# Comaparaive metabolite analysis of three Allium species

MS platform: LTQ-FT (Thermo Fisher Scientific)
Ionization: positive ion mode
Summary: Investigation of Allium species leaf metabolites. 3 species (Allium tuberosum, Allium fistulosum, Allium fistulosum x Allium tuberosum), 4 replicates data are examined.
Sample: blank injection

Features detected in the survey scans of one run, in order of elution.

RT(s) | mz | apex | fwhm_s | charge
1268 | 656.224 | 1.2e4 | 13 | -
1270 | 302.021 | 3.2e4 | 18 | -
1272 | 236.184 | 3.8e4 | 86 | -
1272 | 376.045 | 1.5e4 | 135 | -
1274 | 315.093 | 4.8e4 | 22 | -
1274 | 266.233 | 4.4e4 | 9 | -
1274 | 282.101 | 3.1e4 | 18 | -
1274 | 269.809 | 1.7e4 | 20 | -
1274 | 242.074 | 1.7e4 | 9 | -
1276 | 143.118 | 8.1e3 | 16 | -
1276 | 377.047 | 6.6e3 | 9 | -
1278 | 142.097 | 4.7e4 | 35 | -
1278 | 195.087 | 2.2e4 | 24 | -
1278 | 224.185 | 1.6e4 | 14 | -
1278 | 190.071 | 1.5e4 | 27 | -
1278 | 222.016 | 8.2e3 | 18 | -
1285 | 195.087 | 2.3e4 | 11 | -
1285 | 223.064 | 1.6e4 | 24 | -
1285 | 242.074 | 9.7e3 | 13 | -
1288 | 294.264 | 1.4e4 | 45 | -
1290 | 377.041 | 4.6e4 | 109 | -
1290 | 269.810 | 1.8e4 | 52 | -
1292 | 431.080 | 1.6e4 | 68 | -
1292 | 610.303 | 1.5e4 | 43 | -
1292 | 386.009 | 1.1e4 | 17 | -
1292 | 810.847 | 9.8e3 | 17 | -
1294 | 190.071 | 1.6e4 | 29 | -
1294 | 267.236 | 1.1e4 | 26 | -
1296 | 427.048 | 8.3e3 | 19 | -
1296 | 609.239 | 8.1e3 | 11 | -
1298 | 302.020 | 3.4e4 | 11 | -
1298 | 378.029 | 1.4e4 | 25 | -
1298 | 243.071 | 9.5e3 | 14 | -
1301 | 419.190 | 1.8e4 | 62 | -
1303 | 236.164 | 2.1e4 | 20 | -
1305 | 1103.698 | 1.9e4 | 52 | -
1305 | 391.284 | 1.8e4 | 77 | -
1305 | 531.945 | 1.6e4 | 33 | -
1307 | 1118.754 | 1.1e4 | 23 | -
1308 | 142.098 | 4.6e4 | 12 | -
1308 | 358.061 | 1.0e4 | 9 | -
1308 | 379.028 | 8.0e3 | 30 | -
1310 | 810.891 | 1.9e4 | 17 | -
1310 | 378.042 | 1.2e4 | 62 | -
1310 | 380.023 | 1.0e4 | 45 | -
1310 | 610.209 | 8.4e3 | 12 | -
1312 | 142.097 | 5.1e4 | 21 | -
1312 | 266.232 | 4.5e4 | 39 | -
1313 | 555.174 | 2.3e4 | 10 | -
1313 | 195.088 | 2.2e4 | 124 | -
1313 | 359.742 | 1.9e4 | 21 | -
1313 | 215.849 | 1.4e4 | 66 | -
1313 | 308.002 | 1.2e4 | 21 | -
1317 | 428.044 | 1.8e4 | 21 | -
1317 | 227.983 | 1.7e4 | 7 | -
1317 | 224.185 | 1.7e4 | 39 | -
1321 | 526.966 | 2.4e4 | 230 | -
1321 | 386.019 | 1.5e4 | 39 | -
1322 | 613.932 | 2.9e4 | 18 | -
1322 | 427.048 | 6.7e3 | 12 | -
1324 | 540.611 | 3.5e4 | 46 | -
1324 | 610.294 | 2.4e4 | 25 | -
1324 | 578.309 | 1.2e4 | 20 | -
1326 | 302.020 | 4.4e4 | 120 | -
1326 | 142.097 | 4.3e4 | 20 | -
1328 | 380.036 | 1.2e4 | 63 | -
1328 | 469.342 | 9.4e3 | 16 | -
1330 | 266.232 | 4.4e4 | 10 | -
1330 | 559.253 | 1.2e4 | 19 | -
1330 | 1118.642 | 7.6e3 | 11 | -
1331 | 818.411 | 1.7e4 | 17 | -
1331 | 382.029 | 1.6e4 | 59 | -
1331 | 860.376 | 1.5e4 | 16 | -
1331 | 1147.751 | 1.1e4 | 14 | -
1331 | 386.008 | 9.2e3 | 14 | -
1333 | 538.147 | 1.6e4 | 51 | 1
1335 | 810.345 | 1.3e4 | 35 | -
1335 | 389.111 | 1.0e4 | 37 | -
1336 | 552.062 | 2.0e4 | 82 | -
1336 | 539.620 | 2.0e4 | 27 | -
1336 | 269.809 | 1.6e4 | 70 | -
1338 | 236.164 | 2.4e4 | 104 | -
1338 | 308.001 | 1.2e4 | 10 | -
1338 | 609.240 | 1.0e4 | 19 | -
1340 | 294.264 | 1.5e4 | 20 | -
1342 | 222.016 | 9.3e3 | 25 | -
1343 | 224.014 | 1.6e4 | 9 | -
1343 | 386.005 | 9.4e3 | 32 | -
1343 | 241.070 | 9.0e3 | 25 | -
1343 | 302.023 | 8.1e3 | 19 | -
1345 | 558.584 | 2.6e4 | 82 | 3
1345 | 1123.674 | 1.3e4 | 20 | -
1345 | 428.045 | 1.3e4 | 29 | -
1345 | 429.038 | 1.2e4 | 20 | -
1345 | 380.022 | 1.1e4 | 11 | -
1347 | 249.206 | 3.5e4 | 104 | -
1347 | 269.814 | 1.9e4 | 34 | -
1347 | 427.047 | 1.0e4 | 15 | -
1349 | 241.074 | 4.8e4 | 7 | -
1349 | 142.097 | 4.5e4 | 19 | -
